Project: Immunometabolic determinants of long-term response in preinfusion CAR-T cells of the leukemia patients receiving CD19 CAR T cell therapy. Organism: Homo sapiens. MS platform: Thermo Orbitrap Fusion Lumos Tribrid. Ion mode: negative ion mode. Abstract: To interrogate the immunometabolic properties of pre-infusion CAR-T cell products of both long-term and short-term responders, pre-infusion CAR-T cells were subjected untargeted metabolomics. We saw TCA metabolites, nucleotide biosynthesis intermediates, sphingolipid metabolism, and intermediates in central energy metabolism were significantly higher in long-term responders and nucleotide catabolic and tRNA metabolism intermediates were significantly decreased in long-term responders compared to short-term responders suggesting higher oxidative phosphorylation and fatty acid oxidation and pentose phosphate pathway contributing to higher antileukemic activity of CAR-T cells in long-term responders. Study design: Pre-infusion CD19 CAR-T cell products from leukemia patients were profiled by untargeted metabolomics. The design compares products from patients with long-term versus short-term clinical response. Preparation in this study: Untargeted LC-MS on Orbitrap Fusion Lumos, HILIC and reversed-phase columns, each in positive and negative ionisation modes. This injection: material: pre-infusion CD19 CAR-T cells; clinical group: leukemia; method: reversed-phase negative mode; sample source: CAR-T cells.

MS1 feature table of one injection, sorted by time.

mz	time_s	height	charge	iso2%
202.090	743	2.3e5	-	-
193.816	743	2.2e5	-	-
201.804	743	1.4e5	-	-
201.807	743	1.2e5	-	-
177.845	743	6.6e4	-	-
187.861	744	2.6e5	-	-
189.858	744	1.7e5	-	-
225.927	745	1.9e5	-	-
209.949	745	1.3e5	1	13
122.894	745	7.2e4	-	-
222.830	746	2.7e5	-	-
224.827	746	2.4e5	-	-
226.824	746	7.6e4	-	-
207.918	746	6.5e4	-	-
234.856	746	6.5e4	-	-
251.846	746	6.0e4	-	-
186.898	746	5.8e4	-	-
242.888	746	5.7e4	-	-
208.936	746	5.3e4	-	-
214.880	746	3.0e5	-	-
241.899	746	2.7e5	-	-
245.895	746	2.3e5	-	-
252.916	746	1.6e5	-	-
249.849	746	1.1e5	-	-
232.859	746	1.0e5	-	-
126.905	746	9.4e4	-	-
111.020	746	9.0e4	-	-
216.877	746	8.2e4	-	-
259.878	746	6.1e4	-	-
273.827	747	1.6e5	-	-
275.824	747	1.4e5	-	-
106.041	747	7.3e4	-	-
277.821	747	5.3e4	-	-
180.034	748	1.6e5	1	6
109.041	748	7.0e4	-	-
201.683	748	5.3e4	-	-
197.964	751	7.0e4	-	-
125.036	751	5.2e4	-	-
126.905	752	1.4e5	-	-
137.036	754	6.3e4	-	-
202.061	755	1.4e5	-	-
201.685	755	5.2e4	-	-
227.894	755	5.8e4	-	-
129.019	757	6.3e4	-	-
111.020	758	1.1e5	-	-
178.978	758	8.3e4	-	-
239.903	758	7.4e4	-	-
145.931	758	2.9e5	-	-
135.051	758	6.3e4	-	-
141.031	759	5.5e4	-	-
111.020	760	1.1e5	-	-
116.035	760	5.8e4	-	-
233.931	761	6.6e4	-	-
111.020	762	1.1e5	-	-
129.019	763	6.3e4	-	-
202.090	764	1.7e5	-	-
202.055	766	6.7e4	-	-
202.100	766	6.4e4	-	-
111.020	767	1.0e5	-	-
307.856	768	6.4e4	-	-
197.903	769	5.8e4	-	-
420.841	770	5.9e4	-	-
190.929	771	3.7e5	-	-
135.051	771	7.5e4	-	-
146.939	774	2.5e5	1	-
135.902	774	5.4e4	-	-
128.035	775	9.2e4	-	-
122.025	775	7.7e4	-	-
117.019	775	7.6e4	-	-
131.035	775	7.0e4	-	-
129.019	775	6.3e4	-	-
202.055	778	5.6e4	-	-
117.019	781	8.0e4	-	-
131.035	782	7.4e4	-	-
128.035	785	9.3e4	-	-
117.019	786	8.6e4	-	-
123.947	787	8.1e4	-	-
125.873	788	1.2e5	-	-
121.045	788	1.0e5	-	-
128.035	788	9.6e4	-	-
352.854	788	8.6e4	-	-
198.937	788	1.8e5	-	-
202.055	788	6.2e4	-	-
128.035	790	1.0e5	-	-
225.897	790	1.8e5	-	-
127.015	790	8.2e4	-	-
128.035	792	9.8e4	-	-
121.045	792	9.7e4	-	-
202.058	792	8.3e4	-	-
117.019	794	9.5e4	-	-
122.025	796	9.4e4	-	-
202.058	796	5.5e4	-	-
202.090	797	1.4e5	-	-
111.020	798	1.1e5	-	-
127.015	798	9.2e4	-	-
129.019	798	7.8e4	-	-
122.025	799	8.9e4	-	-
121.045	800	1.1e5	-	-
128.035	801	1.0e5	-	-
117.019	801	9.6e4	-	-
202.064	802	2.4e5	-	-
127.015	804	9.3e4	-	-
131.035	805	8.6e4	-	-
121.045	805	1.2e5	-	-
127.015	808	9.4e4	-	-
126.905	809	2.6e5	-	-
137.036	809	5.8e4	-	-
129.019	809	8.2e4	-	-
116.035	811	6.3e4	-	-
117.019	811	1.1e5	-	-
122.025	811	1.0e5	-	-
127.015	811	9.7e4	-	-
131.035	811	8.8e4	1	-
202.058	812	6.7e4	-	-
202.090	817	1.5e5	-	-
127.015	820	1.0e5	-	-
117.019	822	1.1e5	-	-
121.045	822	1.1e5	-	-
122.025	824	1.0e5	-	-
129.019	824	7.6e4	-	-
202.099	824	5.5e4	-	-
127.015	828	9.5e4	-	-
129.019	829	7.9e4	-	-
151.071	832	3.4e5	-	-
112.999	832	2.3e5	-	-
202.054	832	5.5e4	-	-
188.913	835	5.3e4	-	-
121.045	835	1.2e5	-	-
122.025	837	1.0e5	-	-
202.090	838	1.6e5	-	-
121.045	839	1.2e5	-	-
111.020	839	1.0e5	1	-
202.058	842	8.9e4	-	-
128.035	849	1.1e5	-	-
131.035	849	9.4e4	-	-
129.019	851	8.3e4	-	-
117.019	854	1.2e5	-	-
112.999	856	2.3e5	-	-
127.015	856	1.1e5	-	-
122.025	856	1.1e5	-	-
111.020	856	1.0e5	1	-
202.056	856	9.0e4	-	-
161.046	857	9.6e4	-	-
129.019	859	7.8e4	-	-
202.061	859	1.2e5	-	-
121.030	859	7.0e4	-	-
202.099	859	6.0e4	-	-
122.025	862	1.0e5	-	-
129.019	862	8.4e4	-	-
121.045	865	1.2e5	-	-
121.045	869	1.1e5	-	-
135.051	871	8.9e4	-	-
129.019	874	8.1e4	-	-
116.983	875	5.7e4	-	-
200.967	875	8.6e4	-	-
122.025	878	1.1e5	-	-
202.058	879	9.7e4	-	-
145.051	879	7.9e4	-	-
116.035	879	6.3e4	-	-
131.035	880	9.5e4	-	-
121.030	881	7.2e4	-	-
121.045	882	1.2e5	-	-
127.015	882	1.1e5	-	-
122.025	883	1.0e5	-	-
122.025	889	1.0e5	-	-
129.019	889	8.5e4	-	-
121.045	889	1.1e5	-	-
137.036	890	6.2e4	1	-
122.025	893	1.1e5	-	-
121.045	893	1.1e5	-	-
202.475	895	5.3e4	-	-
201.685	896	6.0e4	-	-
